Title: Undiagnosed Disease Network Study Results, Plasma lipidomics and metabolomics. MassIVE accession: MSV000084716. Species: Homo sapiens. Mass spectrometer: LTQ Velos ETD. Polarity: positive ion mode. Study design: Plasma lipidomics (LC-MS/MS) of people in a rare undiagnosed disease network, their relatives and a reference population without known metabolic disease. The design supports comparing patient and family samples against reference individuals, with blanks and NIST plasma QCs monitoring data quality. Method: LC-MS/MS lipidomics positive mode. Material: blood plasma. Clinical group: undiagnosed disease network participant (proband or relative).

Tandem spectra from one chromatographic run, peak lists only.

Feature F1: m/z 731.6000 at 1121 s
124.9998 = 2, 184.0735 = 100, 185.0770 = 25, 186.0777 = 10

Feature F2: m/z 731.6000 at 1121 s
184.0723 = 100, 185.0708 = 30, 186.1441 = 13, 713.6799 = 16

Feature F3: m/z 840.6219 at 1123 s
655.6008 = 21, 781.6544 = 10, 782.6468 = 100

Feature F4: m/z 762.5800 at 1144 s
124.9998 = 4, 184.0734 = 100, 185.0769 = 43, 186.0776 = 43, 187.0812 = 9

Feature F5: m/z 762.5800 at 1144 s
184.0670 = 100, 185.0566 = 52, 186.0390 = 55, 187.0544 = 14

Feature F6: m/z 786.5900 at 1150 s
184.0439 = 100, 185.0540 = 18, 186.0721 = 4

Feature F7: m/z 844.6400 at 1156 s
184.1245 = 8, 502.4130 = 4, 547.5662 = 2, 644.8577 = 2, 661.6409 = 4, 738.5732 = 4, 784.5140 = 4, 785.5952 = 32
786.6215 = 100, 796.1418 = 3, 806.6735 = 96, 807.6851 = 35, 809.7303 = 5, 822.4874 = 2, 825.2642 = 5, 826.3206 = 5
827.1575 = 3

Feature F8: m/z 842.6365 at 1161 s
146.9817 = 35, 173.1691 = 5, 184.0734 = 49, 268.2608 = 5, 285.9156 = 5, 384.0780 = 5, 513.2400 = 6, 562.2762 = 5
582.8153 = 5, 601.5558 = 5, 637.5240 = 21, 650.1821 = 4, 659.5009 = 100, 735.7325 = 5, 783.5008 = 17

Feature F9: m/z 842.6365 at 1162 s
184.1156 = 2, 659.6168 = 8, 783.6005 = 100, 784.7001 = 51

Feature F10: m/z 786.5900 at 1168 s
184.0844 = 100, 185.0518 = 18, 186.0493 = 3

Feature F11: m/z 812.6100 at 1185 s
184.0984 = 100, 185.0512 = 17, 186.0465 = 2

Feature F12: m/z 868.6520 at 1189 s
462.4379 = 3, 528.3989 = 3, 808.4805 = 17, 809.7627 = 8, 810.6602 = 100, 850.4373 = 2

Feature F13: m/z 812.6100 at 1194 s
184.0264 = 100, 185.0301 = 19, 186.1487 = 3

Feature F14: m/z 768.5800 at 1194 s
184.0497 = 100, 185.0680 = 22, 186.1100 = 7, 526.3826 = 3, 527.3477 = 7, 528.3276 = 4, 587.6913 = 3, 627.6070 = 6
709.4612 = 10

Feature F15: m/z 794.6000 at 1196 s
184.0497 = 100, 185.0495 = 16, 186.0646 = 3, 526.3980 = 4, 527.3981 = 6, 611.5624 = 6, 735.5632 = 35

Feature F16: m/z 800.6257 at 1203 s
184.0703 = 25, 185.1213 = 5, 464.3689 = 3, 528.4662 = 2, 676.6805 = 5, 741.8139 = 7, 742.6974 = 100, 770.5792 = 2
771.4150 = 3

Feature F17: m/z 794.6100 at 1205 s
184.0685 = 86, 611.5606 = 17, 734.7055 = 5, 735.5854 = 100

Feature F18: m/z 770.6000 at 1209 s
184.0621 = 100, 185.0455 = 25, 186.0289 = 8

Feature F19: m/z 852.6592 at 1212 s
283.2248 = 7, 345.1777 = 6, 464.4543 = 11, 490.4655 = 17, 627.8668 = 7, 668.8610 = 7, 669.6329 = 19, 693.4817 = 8
695.9349 = 12, 711.6936 = 12, 734.8618 = 8, 735.6247 = 34, 765.5923 = 9, 768.3015 = 14, 792.1605 = 24, 793.6603 = 98
794.7596 = 100, 817.6516 = 9, 822.5621 = 7, 834.6331 = 21, 835.6460 = 13, 843.7671 = 12

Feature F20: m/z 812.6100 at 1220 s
184.0570 = 100, 185.0613 = 18, 186.0365 = 5

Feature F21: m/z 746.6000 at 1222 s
184.0911 = 100, 185.0281 = 24, 186.0704 = 9, 386.2196 = 4, 481.1723 = 2, 605.5381 = 10, 623.6069 = 7, 703.4925 = 70

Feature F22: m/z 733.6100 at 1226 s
184.0734 = 100, 185.0771 = 26, 186.0778 = 10

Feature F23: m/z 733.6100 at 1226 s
184.0347 = 100, 185.0517 = 33, 186.0227 = 12, 715.6641 = 20

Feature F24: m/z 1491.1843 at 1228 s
731.6383 = 50, 732.6613 = 38, 745.7667 = 3, 746.6923 = 3, 760.6689 = 69, 761.6555 = 54, 774.6337 = 8, 775.6659 = 6
943.7284 = 100, 944.7288 = 88

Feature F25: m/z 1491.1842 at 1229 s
731.5807 = 48, 745.6447 = 3, 760.5754 = 65, 774.6210 = 8, 943.6476 = 100

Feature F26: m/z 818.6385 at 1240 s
184.0142 = 51, 504.4615 = 25, 505.4520 = 8, 506.4848 = 16, 507.4728 = 6, 516.3362 = 2, 526.3970 = 9, 527.3931 = 8
552.4874 = 11, 603.5342 = 2, 633.5557 = 4, 635.5380 = 3, 652.1318 = 2, 663.1575 = 2, 666.3082 = 7, 676.1752 = 40
676.9472 = 26, 677.5548 = 22, 759.5840 = 45, 760.6091 = 100, 796.7008 = 2

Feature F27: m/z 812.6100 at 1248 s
184.1257 = 100, 185.0718 = 18, 186.1370 = 3

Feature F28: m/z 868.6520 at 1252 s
464.3733 = 5, 502.4223 = 2, 530.3978 = 3, 584.4556 = 2, 808.5919 = 10, 809.6031 = 19, 810.6671 = 100

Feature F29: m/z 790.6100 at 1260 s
124.9998 = 4, 184.0735 = 100, 185.0771 = 40, 186.0778 = 38, 187.0812 = 8

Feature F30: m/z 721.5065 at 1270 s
112.1435 = 2, 124.0142 = 3, 135.9371 = 2, 164.8922 = 2, 171.0405 = 2, 184.0735 = 100, 185.0768 = 12, 220.2741 = 2
280.3003 = 12, 321.2523 = 3, 354.7246 = 3, 504.6518 = 3, 573.8361 = 2

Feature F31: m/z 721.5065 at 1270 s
184.0949 = 100, 185.1296 = 13, 253.1761 = 5, 280.2514 = 9, 282.3451 = 4, 283.2715 = 12, 343.2325 = 3, 377.2420 = 5
477.5394 = 5, 491.4258 = 6, 548.3009 = 4, 567.7128 = 4, 575.4890 = 5, 578.4694 = 5, 579.4812 = 4, 597.7272 = 21
630.5835 = 4, 661.5919 = 4, 662.8151 = 4, 663.4560 = 8, 703.6795 = 15, 704.6846 = 4

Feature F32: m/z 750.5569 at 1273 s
184.0425 = 100, 185.0323 = 21, 186.0630 = 4, 359.3943 = 3, 364.2932 = 20, 387.3691 = 6, 390.3027 = 12, 392.3181 = 10
603.8217 = 2, 604.6020 = 3, 609.0415 = 2, 609.7410 = 5, 625.6115 = 67, 626.5833 = 67, 651.6904 = 3, 663.4780 = 7
706.5648 = 6, 707.5135 = 11, 732.7482 = 6

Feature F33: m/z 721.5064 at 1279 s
125.0002 = 2, 184.0735 = 100, 185.0771 = 27, 186.0779 = 14

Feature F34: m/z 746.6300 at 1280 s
184.0306 = 100, 185.0538 = 14, 603.6066 = 4, 604.6238 = 7, 605.5988 = 40, 727.6966 = 3, 728.6634 = 11

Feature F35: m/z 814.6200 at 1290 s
184.0499 = 100, 185.0396 = 19, 186.0152 = 3

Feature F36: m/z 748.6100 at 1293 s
184.0497 = 100, 185.0478 = 24, 186.0348 = 7, 705.5478 = 3

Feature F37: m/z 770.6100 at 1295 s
184.0609 = 100, 504.3817 = 9, 629.6622 = 9, 709.7281 = 10, 710.6485 = 96, 711.6251 = 42

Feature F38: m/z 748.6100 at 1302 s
184.0340 = 100, 185.0358 = 24, 186.0558 = 7

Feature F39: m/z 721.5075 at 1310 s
184.0529 = 100, 185.0963 = 4, 283.3369 = 6, 284.2170 = 4, 533.4515 = 4, 575.6335 = 6, 590.5864 = 3, 591.4675 = 6
597.5702 = 14, 621.3847 = 4, 633.4741 = 4, 647.5281 = 5, 661.5117 = 12, 662.6957 = 7, 663.5726 = 6, 670.1215 = 4
685.6556 = 7, 694.5850 = 4, 700.1595 = 3, 702.6575 = 7, 703.5047 = 19, 704.6684 = 8

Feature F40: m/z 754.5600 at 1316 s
361.2476 = 13, 362.2891 = 21, 363.2723 = 13, 392.3243 = 73, 393.2877 = 100, 394.2852 = 54, 735.6328 = 8, 736.6072 = 37

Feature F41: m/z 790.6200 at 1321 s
184.1030 = 100, 185.0448 = 15, 186.0470 = 2, 747.5552 = 9

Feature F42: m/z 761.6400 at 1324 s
184.0675 = 100, 185.0414 = 31, 186.0874 = 11, 742.8566 = 3, 743.7316 = 19

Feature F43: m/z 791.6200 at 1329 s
124.9998 = 4, 184.0734 = 100, 185.0770 = 27, 186.0777 = 16

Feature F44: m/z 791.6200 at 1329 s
184.0471 = 100, 185.0328 = 27, 186.0538 = 12, 762.2035 = 7

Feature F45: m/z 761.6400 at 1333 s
184.0421 = 100, 184.9995 = 26, 186.0437 = 9, 742.9883 = 4, 743.7083 = 20

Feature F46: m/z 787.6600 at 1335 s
184.0486 = 100, 185.0574 = 24, 186.1072 = 8, 768.8227 = 2, 769.6741 = 22

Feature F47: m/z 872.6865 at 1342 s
184.1224 = 14, 309.2817 = 8, 608.2600 = 3, 667.2915 = 4, 687.7875 = 3, 689.6185 = 10, 690.6974 = 4, 742.5687 = 3
807.6987 = 5, 808.7535 = 3, 812.7167 = 10, 813.6511 = 100, 814.7097 = 90, 833.6874 = 18, 834.7626 = 4, 836.6987 = 3
837.7126 = 3, 842.4640 = 31, 843.3362 = 8, 846.2433 = 5, 853.9300 = 4, 855.3744 = 37

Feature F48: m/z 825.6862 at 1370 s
184.0575 = 100, 185.0293 = 14, 685.7216 = 9, 703.7726 = 4, 766.6898 = 10, 767.6860 = 20, 783.6346 = 39, 796.5130 = 4
797.3624 = 2, 808.8167 = 26

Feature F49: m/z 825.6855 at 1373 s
184.0794 = 100, 764.9086 = 3, 765.6812 = 16, 766.6418 = 33, 795.4858 = 3, 796.4969 = 7, 807.7369 = 21

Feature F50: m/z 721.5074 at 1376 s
184.0967 = 20, 269.2404 = 10, 283.2955 = 30, 419.3029 = 22, 465.3878 = 25, 493.4644 = 13, 495.5440 = 13, 509.4691 = 15
537.5538 = 11, 565.5318 = 14, 591.4394 = 40, 597.4524 = 32, 633.3815 = 13, 661.3592 = 61, 663.4594 = 30, 677.6346 = 17
685.5013 = 14, 686.4636 = 21, 694.6205 = 31, 702.7917 = 39, 703.6196 = 100, 704.6173 = 21

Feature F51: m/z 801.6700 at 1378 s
184.0717 = 100, 185.0398 = 19, 186.0766 = 4, 782.7589 = 8, 783.7338 = 12

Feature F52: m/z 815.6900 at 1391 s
184.0834 = 100, 185.0651 = 27, 186.0749 = 11, 797.8261 = 27

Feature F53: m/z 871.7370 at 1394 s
184.1673 = 3, 396.7942 = 2, 539.3887 = 4, 633.6104 = 7, 651.7794 = 3, 667.5107 = 2, 687.9194 = 21, 688.7159 = 100
689.6922 = 17, 705.8240 = 3, 708.7927 = 2, 809.9050 = 4, 812.5498 = 58, 813.7684 = 45, 836.2656 = 3, 837.0078 = 4
840.2747 = 4, 843.2332 = 3, 844.2883 = 5, 852.6832 = 6, 853.6965 = 12, 854.5662 = 7

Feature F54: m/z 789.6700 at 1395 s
184.0574 = 100, 185.0321 = 18, 186.0502 = 4, 770.7371 = 15, 771.7883 = 11

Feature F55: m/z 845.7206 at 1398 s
184.1498 = 50, 460.3546 = 27, 465.4478 = 17, 521.0555 = 12, 544.4494 = 10, 599.4365 = 11, 607.5184 = 61, 630.7175 = 13
631.7181 = 13, 635.4305 = 23, 644.5352 = 11, 662.6224 = 23, 677.5111 = 14, 785.2403 = 19, 786.7762 = 28, 787.7953 = 29
816.4414 = 47, 825.6929 = 10, 826.9208 = 17, 827.8480 = 87, 837.5265 = 14, 845.7327 = 100

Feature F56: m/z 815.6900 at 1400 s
184.0721 = 100, 185.0696 = 33, 186.0988 = 11, 605.4828 = 2, 797.7529 = 29, 806.7736 = 2

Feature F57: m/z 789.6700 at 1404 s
184.0759 = 100, 185.0583 = 24, 186.0862 = 6, 770.7953 = 10, 771.7723 = 17

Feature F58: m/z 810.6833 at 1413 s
124.9999 = 3, 146.9819 = 21, 184.0735 = 100, 185.0769 = 3, 587.5919 = 2, 604.5948 = 2, 605.6093 = 3, 626.5839 = 75
627.5882 = 93, 750.5773 = 30, 751.5812 = 43

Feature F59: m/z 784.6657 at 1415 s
124.9996 = 2, 184.0735 = 100, 185.0770 = 4, 252.2703 = 3, 264.2685 = 23, 282.2783 = 2, 363.2894 = 6, 364.2934 = 12
365.2962 = 7, 392.3248 = 2

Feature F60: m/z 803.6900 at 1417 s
184.0859 = 100, 185.0214 = 20, 186.0367 = 5, 679.7345 = 2, 784.7405 = 12, 785.7672 = 15

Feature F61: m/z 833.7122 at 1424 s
184.0589 = 100, 355.1236 = 3, 356.0953 = 2, 774.7309 = 6, 804.4401 = 21, 815.7334 = 11

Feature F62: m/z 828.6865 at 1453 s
184.0394 = 100, 511.6880 = 2, 632.8307 = 3, 633.6595 = 2, 768.7695 = 3, 769.6625 = 2, 798.5549 = 35, 799.4308 = 19
810.7606 = 7, 811.6702 = 7

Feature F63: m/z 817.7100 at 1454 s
184.0603 = 100, 185.0606 = 25, 186.0639 = 8, 798.9160 = 2, 799.7394 = 29
